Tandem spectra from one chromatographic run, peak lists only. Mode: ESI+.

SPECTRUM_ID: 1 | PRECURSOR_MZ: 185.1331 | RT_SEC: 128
m/z,RelativeIntensity
183.091,18.8
183.070,41.1
165.982,41.1
161.972,39.3
159.977,51.8
155.061,42.0
146.935,38.4
146.903,37.5
145.954,48.2
145.105,29.5
144.956,37.5
143.959,100.0
142.962,36.6
141.957,33.0
140.991,38.4
140.052,32.2
125.061,42.0
124.967,29.5
123.077,33.9
118.969,39.3
111.043,30.3
97.969,32.2
95.973,35.7
92.057,30.3

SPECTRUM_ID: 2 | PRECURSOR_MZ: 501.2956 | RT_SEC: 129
m/z,RelativeIntensity
499.173,87.1
488.051,66.1
466.897,61.3
461.453,58.1
442.223,56.5
440.739,69.3
428.322,64.5
421.955,62.9
421.125,74.2
369.126,58.1
368.053,71.0
361.059,75.8
341.028,75.8
316.153,62.9
293.164,56.5
285.112,64.5
263.089,59.7
209.048,74.2
201.116,82.3
189.906,54.8
181.086,67.7
180.083,75.8
155.068,72.6
151.080,72.6
149.057,100.0
137.054,66.1
120.070,64.5
115.052,72.6

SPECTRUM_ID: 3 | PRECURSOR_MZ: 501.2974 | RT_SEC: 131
m/z,RelativeIntensity
501.291,71.7
499.146,90.5
495.366,49.1
495.242,54.7
495.091,50.9
468.183,47.2
454.466,69.8
442.483,45.3
432.652,77.4
424.862,43.4
406.146,77.4
405.056,88.7
405.000,77.4
380.244,56.6
379.981,98.1
363.024,50.9
353.171,100.0
350.819,56.6
326.679,73.6
312.211,56.6
297.757,98.1
290.903,58.5
266.807,92.4
265.113,90.5
187.133,71.7
154.103,94.3
137.059,79.3
127.035,64.1

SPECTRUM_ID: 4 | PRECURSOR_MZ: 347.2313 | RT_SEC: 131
m/z,RelativeIntensity
345.266,24.8
309.170,31.7
295.191,38.6
285.078,26.2
268.986,22.8
259.016,42.7
255.010,22.8
186.089,37.9
185.083,100.0
170.063,35.2
156.937,26.9
155.038,28.3
154.064,29.0
153.053,34.5
139.039,36.5
138.034,22.8
135.042,13.8
132.099,31.7
127.042,22.1
125.065,18.6
93.043,30.3

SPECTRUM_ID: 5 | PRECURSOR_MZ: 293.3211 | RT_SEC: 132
m/z,RelativeIntensity
291.181,21.5
291.083,16.5
276.160,24.0
260.064,32.9
236.064,24.0
233.066,15.8
231.029,23.4
211.998,17.1
211.975,8.9
204.927,17.7
189.163,18.4
160.132,100.0
156.957,23.4
140.102,25.3
131.115,21.5
98.111,27.9

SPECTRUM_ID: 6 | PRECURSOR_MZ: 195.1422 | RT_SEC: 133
m/z,RelativeIntensity
179.067,81.8
178.118,87.2
177.108,94.6
176.032,52.7
171.041,67.3
153.085,36.4
151.940,56.4
151.031,74.5
148.984,87.2
136.075,100.0
114.089,92.7

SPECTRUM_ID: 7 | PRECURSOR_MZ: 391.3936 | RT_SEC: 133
m/z,RelativeIntensity
389.279,39.1
389.178,22.6
389.138,30.4
376.247,27.8
370.978,24.4
363.122,38.3
353.694,12.2
352.195,47.8
331.038,33.0
329.165,45.2
327.161,24.4
323.233,36.5
323.043,35.6
317.021,24.4
311.178,38.3
301.048,32.2
279.163,18.3
268.960,21.7
260.087,43.5
258.869,21.7
245.845,25.2
223.046,35.6
213.115,31.3
198.974,19.1
196.022,41.7
190.908,45.2
185.094,49.6
149.025,100.0

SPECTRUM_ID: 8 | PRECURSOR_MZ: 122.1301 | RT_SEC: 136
m/z,RelativeIntensity
101.693,75.0
94.515,88.3
82.290,66.7
81.512,90.0
80.797,100.0
78.011,71.7

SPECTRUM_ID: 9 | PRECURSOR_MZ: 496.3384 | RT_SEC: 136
m/z,RelativeIntensity
494.180,23.4
493.172,24.1
453.139,29.1
446.674,14.9
442.872,20.6
425.153,29.1
366.226,16.3
349.151,19.9
282.090,19.2
278.004,32.6
277.003,27.0
270.964,27.0
243.225,7.1
209.080,20.6
203.087,32.6
185.082,100.0
179.928,21.3
171.062,23.4
169.046,34.0
157.891,19.9
154.069,41.1
153.053,26.2
125.061,41.1
110.037,29.8

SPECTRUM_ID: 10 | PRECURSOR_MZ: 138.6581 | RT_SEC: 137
m/z,RelativeIntensity
137.059,93.6
122.969,93.6
121.972,97.8
121.044,87.2
115.058,42.6
111.020,80.9
98.956,100.0

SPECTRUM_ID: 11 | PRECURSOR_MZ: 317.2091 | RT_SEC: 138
m/z,RelativeIntensity
315.226,55.3
302.064,27.2
281.106,100.0
263.105,44.7
263.082,48.5
261.130,28.1
259.102,44.7
259.061,39.8
251.082,33.0
244.994,28.1
236.073,47.6
235.098,32.0
227.093,44.7
225.080,46.6
219.099,44.7
218.887,29.1
212.100,28.1
210.082,47.6
209.111,55.3
209.084,68.0
207.102,41.7
197.082,77.7
194.059,41.7
179.040,43.7
175.839,35.0
171.050,34.0
169.924,51.5
149.060,51.5

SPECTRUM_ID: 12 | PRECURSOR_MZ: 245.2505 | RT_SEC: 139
m/z,RelativeIntensity
243.138,100.0
243.113,44.3
231.174,51.1
224.042,39.8
211.133,19.3
204.880,14.8
197.123,42.0
185.948,37.5
175.995,43.2
161.964,39.8
151.151,38.6
113.962,55.7
109.100,52.3

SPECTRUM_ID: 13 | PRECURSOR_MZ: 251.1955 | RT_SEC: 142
m/z,RelativeIntensity
249.216,38.6
249.087,44.3
237.135,84.3
230.077,95.7
221.033,21.4
213.028,31.4
207.065,54.3
201.249,100.0
199.073,68.6
198.885,65.7
194.834,70.0
194.115,45.7
191.073,51.4
174.057,57.1
170.012,57.1
158.962,71.4
152.969,44.3
151.073,35.7
137.099,50.0
137.022,48.6
134.133,58.6
109.069,57.1

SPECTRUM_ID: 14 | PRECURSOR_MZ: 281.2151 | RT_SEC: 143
m/z,RelativeIntensity
279.121,49.2
279.074,52.3
265.253,56.9
247.247,60.0
233.069,47.7
223.129,26.1
223.090,61.6
222.808,47.7
221.093,100.0
220.072,70.8
219.141,61.6
210.042,15.4
195.126,52.3
188.048,40.0
172.013,92.3
134.980,60.0
128.987,49.2
109.098,58.5

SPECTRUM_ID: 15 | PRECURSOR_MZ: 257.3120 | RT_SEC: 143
m/z,RelativeIntensity
255.124,68.8
255.086,71.9
249.134,18.8
249.078,100.0
239.913,60.9
239.146,90.6
237.056,65.7
221.115,65.7
219.014,60.9
209.114,93.8
201.054,81.3
160.960,68.8
137.064,90.6
129.145,35.9
129.075,42.2

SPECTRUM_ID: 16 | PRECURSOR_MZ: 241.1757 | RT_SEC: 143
m/z,RelativeIntensity
239.217,100.0
239.149,91.8
239.094,85.7
214.220,32.6
213.964,49.0
203.062,18.4
172.180,89.7
163.078,71.4
140.012,75.5
133.100,73.4
95.047,93.8
89.977,69.4

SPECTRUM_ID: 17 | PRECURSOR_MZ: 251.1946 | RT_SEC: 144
m/z,RelativeIntensity
242.252,41.5
234.953,79.2
233.114,69.8
212.953,64.1
211.966,83.0
210.013,71.7
208.166,67.9
195.999,69.8
194.129,98.1
193.130,64.1
191.073,50.9
189.777,67.9
184.964,60.4
183.010,79.2
179.049,100.0
175.952,32.1
175.110,64.1
171.992,98.1
162.981,64.1
157.002,83.0
135.818,11.3
134.068,84.9
131.976,94.3

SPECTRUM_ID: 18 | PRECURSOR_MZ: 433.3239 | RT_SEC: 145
m/z,RelativeIntensity
431.242,60.7
430.986,50.8
418.936,49.2
414.367,68.8
386.923,47.5
371.051,85.2
363.945,54.1
361.252,54.1
355.913,39.4
354.938,100.0
345.004,73.8
343.789,45.9
313.210,62.3
297.194,65.6
288.130,80.3
284.125,67.2
251.972,55.7
231.174,67.2
225.071,70.5
213.156,73.8
210.856,60.7
207.062,70.5
203.119,72.2
191.067,65.6
191.040,68.8
159.120,78.7
143.111,62.3
103.074,86.9

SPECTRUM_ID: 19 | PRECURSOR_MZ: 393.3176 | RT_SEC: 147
m/z,RelativeIntensity
391.657,67.3
391.236,50.9
391.154,50.9
389.338,43.6
378.152,47.3
375.136,65.5
337.114,80.0
316.932,74.6
315.722,54.6
313.097,98.2
311.174,98.2
307.140,34.6
301.114,56.4
263.900,87.3
263.015,63.6
241.039,63.6
212.973,72.7
207.839,52.7
195.123,100.0
186.871,29.1
180.992,52.7
179.048,85.5
156.977,69.1
149.026,72.7
146.980,67.3
93.989,10.9

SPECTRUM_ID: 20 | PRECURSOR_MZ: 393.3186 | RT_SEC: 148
m/z,RelativeIntensity
377.325,56.8
348.096,37.0
347.187,27.2
345.188,46.9
344.099,22.2
343.755,24.7
335.097,60.5
332.977,42.0
330.173,48.1
327.878,32.1
327.294,40.7
319.086,55.6
315.223,61.7
311.173,39.5
311.058,40.7
311.016,58.0
267.152,54.3
253.091,45.7
235.853,38.3
203.028,64.2
150.023,58.0
149.018,100.0
140.050,58.0

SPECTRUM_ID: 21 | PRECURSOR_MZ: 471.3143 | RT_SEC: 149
m/z,RelativeIntensity
469.264,43.4
469.161,100.0
469.105,36.2
452.317,45.8
449.255,49.4
430.965,47.0
430.474,39.8
426.060,38.6
414.257,43.4
409.287,57.8
394.119,35.0
391.303,43.4
388.883,48.2
382.245,35.0
313.199,47.0
307.116,51.8
270.093,16.9
270.001,38.6
217.040,6.0
211.101,39.8
204.070,47.0
186.882,49.4

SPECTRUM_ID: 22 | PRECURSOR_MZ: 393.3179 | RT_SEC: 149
m/z,RelativeIntensity
364.052,46.6
348.787,17.0
347.948,44.3
345.850,11.4
345.026,20.5
335.156,10.2
335.017,45.5
333.068,55.7
332.241,26.1
330.180,44.3
329.169,22.7
315.061,45.5
311.150,22.7
270.963,39.8
270.041,48.9
269.002,29.6
261.160,32.9
252.086,52.3
234.069,52.3
231.032,42.1
204.869,30.7
169.981,60.2
152.107,29.6
149.018,100.0
145.045,46.6
113.131,59.1
106.867,39.8
82.962,36.4

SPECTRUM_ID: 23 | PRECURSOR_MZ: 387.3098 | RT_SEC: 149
m/z,RelativeIntensity
385.277,28.0
385.160,39.4
372.224,27.3
371.224,33.3
367.675,47.0
355.875,25.0
353.859,43.9
347.992,29.5
345.096,24.2
336.896,40.2
300.106,28.8
255.038,25.8
254.023,29.5
225.157,49.2
218.881,36.4
209.152,40.2
208.146,30.3
207.138,100.0
190.128,28.8
189.125,26.5
179.033,28.8
165.088,27.3
163.105,34.1
147.075,35.6
137.064,39.4
114.066,31.1
107.087,31.1
95.082,25.8

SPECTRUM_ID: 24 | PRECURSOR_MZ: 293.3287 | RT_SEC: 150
m/z,RelativeIntensity
279.143,25.2
277.222,48.9
273.214,24.4
259.064,34.4
251.966,23.7
239.112,44.3
231.892,25.2
215.013,24.4
205.924,33.6
176.933,19.8
161.140,42.7
160.206,6.9
160.132,100.0
142.125,23.7
140.101,21.4
120.967,38.2
114.092,36.6

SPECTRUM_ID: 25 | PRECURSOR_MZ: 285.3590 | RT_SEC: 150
m/z,RelativeIntensity
283.148,100.0
283.110,87.1
265.152,36.2
251.003,37.9
247.241,31.0
244.981,9.5
243.064,37.9
236.107,49.1
233.050,41.4
231.135,37.1
227.051,56.1
213.115,29.3
212.839,30.2
209.080,50.9
195.098,29.3
160.993,27.6
149.062,44.0
136.122,41.4
134.941,19.0
113.131,50.0
103.080,48.3
101.934,35.4

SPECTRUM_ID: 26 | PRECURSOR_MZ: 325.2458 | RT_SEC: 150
m/z,RelativeIntensity
323.172,14.8
323.132,17.9
323.118,18.4
308.118,21.1
307.116,11.2
306.057,20.2
303.282,9.0
303.248,15.7
300.924,9.4
298.962,9.4
290.285,14.8
286.276,15.2
286.023,4.5
285.279,100.0
268.262,14.4
267.265,17.5
265.152,18.4
265.071,16.1
252.980,17.9
241.011,14.4
234.084,22.0
211.087,20.2
183.169,19.3
158.992,17.9
157.024,9.4
155.009,7.6
137.061,20.2
133.084,15.7

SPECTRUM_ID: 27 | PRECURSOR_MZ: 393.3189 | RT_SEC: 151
m/z,RelativeIntensity
391.229,100.0
376.421,56.6
370.205,52.8
364.147,73.6
357.145,73.6
353.238,67.9
341.097,47.2
340.752,58.5
334.173,69.8
329.183,67.9
309.166,86.8
306.179,56.6
279.147,67.9
268.063,88.7
267.998,88.7
249.122,84.9
223.037,88.7
219.981,64.2
209.077,66.0
197.082,69.8
181.044,73.6
177.060,71.7
167.034,71.7
162.065,92.5
150.931,71.7
136.057,52.8
117.086,81.1
106.993,96.2

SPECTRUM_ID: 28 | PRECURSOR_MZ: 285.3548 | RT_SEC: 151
m/z,RelativeIntensity
283.151,100.0
283.115,75.0
279.067,21.3
269.119,13.7
267.187,24.4
267.165,31.2
265.251,27.5
265.107,18.1
260.983,25.0
258.159,8.1
245.025,23.1
243.976,29.4
242.053,30.0
229.158,18.1
213.113,47.5
210.197,25.0
209.077,16.9
206.004,21.3
203.794,3.1
193.088,35.6
181.155,28.1
167.042,31.2
142.148,16.9
119.095,31.2
106.085,25.0

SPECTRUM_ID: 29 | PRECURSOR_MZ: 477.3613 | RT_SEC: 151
m/z,RelativeIntensity
474.056,100.0
438.040,93.3
415.980,55.0
415.814,65.0
415.145,63.3
391.229,83.3
385.221,71.6
370.205,28.3
350.044,70.0
345.725,53.3
344.073,86.6
321.008,66.7
319.399,13.3
317.152,86.6
305.841,65.0
270.201,56.6
267.158,51.7
243.135,56.6
242.998,66.7
193.991,73.3
172.923,20.0
153.169,66.7
130.935,43.3

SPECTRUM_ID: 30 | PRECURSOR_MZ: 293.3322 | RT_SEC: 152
m/z,RelativeIntensity
291.235,50.0
284.058,64.5
277.093,25.8
275.202,56.4
274.216,48.4
273.222,74.2
262.928,43.6
261.044,67.7
258.904,41.9
254.886,29.0
251.028,19.4
246.013,72.6
244.879,35.5
221.965,69.3
213.225,48.4
202.057,56.4
199.000,37.1
174.178,8.1
160.134,83.9
159.821,71.0
142.120,79.0
141.047,17.7
140.962,100.0
140.106,64.5
139.072,72.6

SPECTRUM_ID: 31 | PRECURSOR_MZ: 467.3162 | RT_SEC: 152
m/z,RelativeIntensity
464.123,24.6
463.451,27.9
447.195,45.9
446.232,50.8
411.181,39.3
395.198,72.1
384.902,19.7
357.205,54.1
346.139,47.5
343.748,19.7
339.376,21.3
330.929,29.5
306.862,36.0
288.258,47.5
284.105,49.2
280.991,47.5
250.906,44.2
249.945,70.5
242.961,41.0
241.212,18.0
240.113,67.2
226.036,72.1
207.065,59.0
195.073,100.0
182.948,72.1
139.034,49.2

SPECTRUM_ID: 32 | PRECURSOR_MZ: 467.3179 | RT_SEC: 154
m/z,RelativeIntensity
465.736,66.7
455.994,73.0
439.303,58.7
438.903,52.4
410.919,61.9
408.342,73.0
388.843,58.7
388.032,73.0
383.055,66.7
356.202,55.6
349.047,60.3
336.169,69.9
317.035,79.4
316.875,58.7
309.138,47.6
305.135,52.4
304.347,88.9
299.032,68.2
293.907,54.0
291.083,54.0
281.141,47.6
276.844,68.2
271.058,65.1
248.018,66.7
228.950,96.9
212.984,100.0
196.987,71.4
105.034,54.0

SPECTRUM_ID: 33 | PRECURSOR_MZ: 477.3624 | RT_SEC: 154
m/z,RelativeIntensity
458.189,48.6
436.805,45.8
429.005,44.5
416.289,47.2
411.250,50.0
410.250,69.5
408.873,79.2
401.105,55.5
389.028,34.7
371.040,38.9
370.009,45.8
369.275,44.5
367.087,44.5
348.033,59.7
340.976,56.9
307.116,50.0
307.064,44.5
301.086,65.3
267.015,81.9
264.941,100.0
237.902,45.8
237.138,36.1
179.867,8.3
151.075,47.2

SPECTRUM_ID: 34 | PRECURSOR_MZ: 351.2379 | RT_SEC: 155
m/z,RelativeIntensity
340.143,66.1
305.247,49.2
305.094,83.1
230.044,54.3
208.959,95.0
182.080,100.0
170.877,84.8
169.870,62.7
161.059,66.1
151.041,76.3
137.059,66.1
123.011,47.5

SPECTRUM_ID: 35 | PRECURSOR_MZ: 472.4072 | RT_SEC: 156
m/z,RelativeIntensity
456.259,38.1
455.254,100.0
451.231,45.4
445.694,57.7
437.974,39.2
435.201,50.5
433.957,35.1
433.223,37.1
415.250,34.0
413.266,27.8
412.069,33.0
411.117,36.1
368.201,30.9
367.206,25.8
367.114,38.1
366.291,29.9
364.990,24.7
360.299,53.6
350.189,43.3
337.089,50.5
323.075,29.9
277.123,38.1
235.130,33.0
195.115,25.8
141.092,44.3
133.093,48.5
113.059,54.6
99.125,41.2

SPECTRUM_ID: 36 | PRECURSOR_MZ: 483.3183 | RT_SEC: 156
m/z,RelativeIntensity
480.673,65.1
470.252,57.1
463.172,60.3
452.834,65.1
445.203,49.2
411.000,47.6
404.079,93.7
395.146,61.9
351.133,87.3
328.920,69.8
327.122,47.6
315.153,49.2
315.120,98.4
298.018,36.5
297.107,66.7
285.112,54.0
266.268,68.3
257.191,66.7
250.074,71.4
234.867,90.5
227.078,84.1
161.061,55.6
153.115,87.3
149.099,58.7
138.065,49.2
138.030,100.0
137.062,79.4
109.067,46.0

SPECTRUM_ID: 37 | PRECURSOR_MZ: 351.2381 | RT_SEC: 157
m/z,RelativeIntensity
334.384,22.9
324.034,100.0
299.239,67.2
294.050,39.4
291.140,59.0
281.062,42.6
263.965,67.2
245.918,8.2
232.883,52.4
137.005,67.2
108.049,70.5
93.862,70.5

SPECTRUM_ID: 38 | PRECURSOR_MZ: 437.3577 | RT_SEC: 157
m/z,RelativeIntensity
435.272,51.0
423.235,65.3
400.229,24.5
398.194,71.4
396.247,81.6
392.931,51.0
375.950,75.5
355.178,71.4
346.999,81.6
338.186,93.9
313.065,67.4
303.082,61.2
216.056,32.6
207.056,100.0
197.051,59.2
182.840,10.2
153.070,73.5
129.107,32.6
112.050,79.6

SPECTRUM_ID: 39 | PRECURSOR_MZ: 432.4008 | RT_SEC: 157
m/z,RelativeIntensity
416.256,34.0
415.247,100.0
409.086,33.0
395.206,41.5
392.134,6.4
391.233,25.5
387.237,45.8
377.004,51.1
373.124,62.7
359.137,17.0
353.160,55.3
342.057,36.2
339.145,47.9
333.123,38.3
330.036,42.6
328.127,29.8
327.198,37.2
317.879,17.0
293.171,36.2
277.991,61.7
261.128,14.9
231.047,34.0
187.187,50.0
133.089,51.1

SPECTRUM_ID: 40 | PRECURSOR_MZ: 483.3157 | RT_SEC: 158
m/z,RelativeIntensity
436.294,41.3
427.231,47.5
408.322,66.3
408.133,62.5
407.703,57.5
403.144,43.7
402.266,41.3
390.002,43.7
372.137,57.5
341.090,45.0
334.097,45.0
315.120,100.0
310.911,58.7
298.118,41.3
285.112,41.3
247.051,66.3
231.065,50.0
229.013,50.0
209.085,50.0
204.980,47.5
194.074,53.8
181.067,57.5
179.043,53.8
138.065,62.5
137.058,95.0
126.973,60.0
123.042,43.7
122.040,60.0

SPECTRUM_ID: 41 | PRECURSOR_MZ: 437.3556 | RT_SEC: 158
m/z,RelativeIntensity
435.272,48.2
428.445,57.4
423.964,31.5
405.773,96.3
398.241,51.8
394.933,44.4
392.182,24.1
390.061,87.1
381.203,37.0
381.106,100.0
366.893,53.7
358.968,31.5
352.143,57.4
349.977,42.6
339.098,75.9
336.169,83.3
312.154,74.1
310.021,94.4
306.137,64.8
301.093,55.5
282.765,68.5
265.097,77.8
250.071,75.9
232.978,57.4
207.065,64.8
125.041,83.3

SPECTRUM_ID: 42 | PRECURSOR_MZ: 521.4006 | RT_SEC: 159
m/z,RelativeIntensity
516.145,49.1
501.278,57.9
496.154,43.9
461.149,82.5
431.060,43.9
423.247,56.1
412.054,70.2
378.985,66.7
350.141,87.7
323.895,40.3
284.088,68.4
262.016,75.4
253.829,47.4
251.148,77.2
237.948,64.9
205.168,50.9
167.065,24.6
162.070,57.9
158.046,38.6
119.012,100.0

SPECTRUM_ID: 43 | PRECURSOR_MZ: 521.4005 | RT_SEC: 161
m/z,RelativeIntensity
512.949,66.7
501.246,87.7
500.124,82.5
491.843,91.2
445.065,52.7
443.157,70.2
433.265,72.0
411.073,63.2
386.998,57.9
382.105,100.0
344.232,75.5
328.112,77.2
313.118,68.4
311.132,59.7
307.322,54.4
307.116,80.7
268.083,70.2
267.165,70.2
266.983,50.9
252.095,94.7
217.139,89.5
210.151,52.7
174.029,56.2
173.987,77.2
172.941,82.5
165.060,79.0
152.987,68.4
107.085,79.0

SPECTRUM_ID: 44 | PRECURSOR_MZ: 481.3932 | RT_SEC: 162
m/z,RelativeIntensity
463.165,27.7
461.286,29.2
438.345,27.0
400.134,28.5
391.115,27.7
372.774,27.0
316.118,26.3
315.124,48.9
299.060,38.7
298.207,32.1
297.129,29.9
285.102,37.2
267.061,27.7
266.093,27.7
237.092,31.4
223.031,29.9
212.752,26.3
212.051,39.4
210.062,32.8
198.949,35.8
181.048,35.0
172.092,30.7
152.087,27.7
145.048,26.3
137.060,100.0
135.061,46.7
130.999,29.2
123.079,37.2

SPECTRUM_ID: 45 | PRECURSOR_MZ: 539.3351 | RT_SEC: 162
m/z,RelativeIntensity
517.796,51.3
508.596,53.8
499.595,91.3
499.017,53.8
498.835,56.3
498.484,100.0
496.075,61.3
490.564,57.5
481.179,50.0
480.490,70.0
474.988,58.8
424.468,60.0
416.155,52.5
384.915,56.3
347.150,53.8
344.099,56.3
293.082,51.3
291.867,50.0
253.114,51.3
244.076,65.0
225.086,57.5
219.099,61.3
198.077,56.3
193.086,66.3
191.097,52.5
181.048,58.8
140.047,87.5
98.957,62.5

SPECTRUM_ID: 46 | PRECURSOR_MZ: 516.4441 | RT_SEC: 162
m/z,RelativeIntensity
514.117,20.5
502.285,24.0
500.307,22.6
500.276,18.5
500.133,26.7
499.271,100.0
495.140,22.6
481.432,28.8
448.003,23.3
440.956,35.6
418.891,20.5
411.210,26.7
384.368,36.3
367.194,32.2
363.081,32.9
342.370,25.3
313.044,17.8
305.170,38.4
251.836,32.9
250.997,18.5
249.094,24.0
239.966,26.7
228.962,21.9
197.915,28.1
191.081,31.5
182.927,25.3
177.124,34.9
127.044,30.8

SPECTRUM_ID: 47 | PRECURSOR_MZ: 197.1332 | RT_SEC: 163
m/z,RelativeIntensity
195.017,73.7
160.988,56.2
158.965,84.3
156.972,93.0
151.039,59.7
142.980,66.7
128.946,54.4
113.029,66.7
113.004,100.0

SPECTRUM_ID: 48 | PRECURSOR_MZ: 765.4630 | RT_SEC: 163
m/z,RelativeIntensity
714.107,93.0
711.038,59.6
679.291,63.1
674.617,68.4
674.503,80.7
672.118,66.6
627.941,82.4
602.214,59.6
583.125,77.2
551.224,61.4
540.186,71.9
539.266,64.9
508.143,75.4
505.178,87.7
497.165,57.9
490.987,82.4
486.084,68.4
483.670,89.4
474.303,80.7
449.162,77.2
389.008,59.6
361.078,64.9
348.969,71.9
309.149,93.0
258.060,63.1
249.116,73.7
229.791,68.4
227.108,100.0

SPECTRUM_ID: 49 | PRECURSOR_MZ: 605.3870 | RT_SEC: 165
m/z,RelativeIntensity
603.205,80.4
594.213,90.2
559.255,62.3
557.281,65.6
557.060,63.9
526.506,65.6
521.174,68.9
513.494,85.3
498.119,86.9
483.263,70.5
477.132,73.8
473.056,59.0
442.759,67.2
415.027,59.0
373.028,65.6
355.167,65.6
338.193,63.9
319.196,63.9
305.789,60.7
305.139,65.6
291.079,88.6
265.223,100.0
225.764,72.1
208.074,90.2
205.103,75.4
198.988,75.4
193.091,83.6
114.092,60.7

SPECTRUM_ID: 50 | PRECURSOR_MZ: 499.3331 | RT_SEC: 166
m/z,RelativeIntensity
497.178,52.0
496.859,54.8
496.713,64.4
496.271,46.6
492.982,69.8
487.668,45.2
451.662,58.9
444.108,58.9
440.355,61.6
406.102,57.5
395.210,52.0
385.867,73.9
365.005,49.3
341.167,45.2
316.075,69.8
314.112,47.9
313.108,64.4
305.160,75.3
299.159,52.0
274.967,63.0
267.155,49.3
255.118,100.0
249.109,58.9
213.926,47.9
211.029,71.2
210.068,47.9
137.082,58.9
124.989,52.0

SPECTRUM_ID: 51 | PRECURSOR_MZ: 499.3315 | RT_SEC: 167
m/z,RelativeIntensity
497.192,63.4
493.543,24.8
455.293,50.5
447.157,29.7
407.129,46.5
398.809,44.6
368.201,33.7
352.853,24.8
338.062,36.6
321.800,23.8
314.077,45.5
313.104,31.7
303.123,38.6
285.109,35.6
277.090,31.7
267.067,43.6
265.136,39.6
263.128,40.6
239.100,33.7
209.117,42.6
205.086,36.6
185.077,46.5
181.112,37.6
178.060,30.7
154.029,37.6
153.026,28.7
151.043,100.0
139.037,46.5

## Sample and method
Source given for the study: Homo sapiens
Mass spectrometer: maXis
Title: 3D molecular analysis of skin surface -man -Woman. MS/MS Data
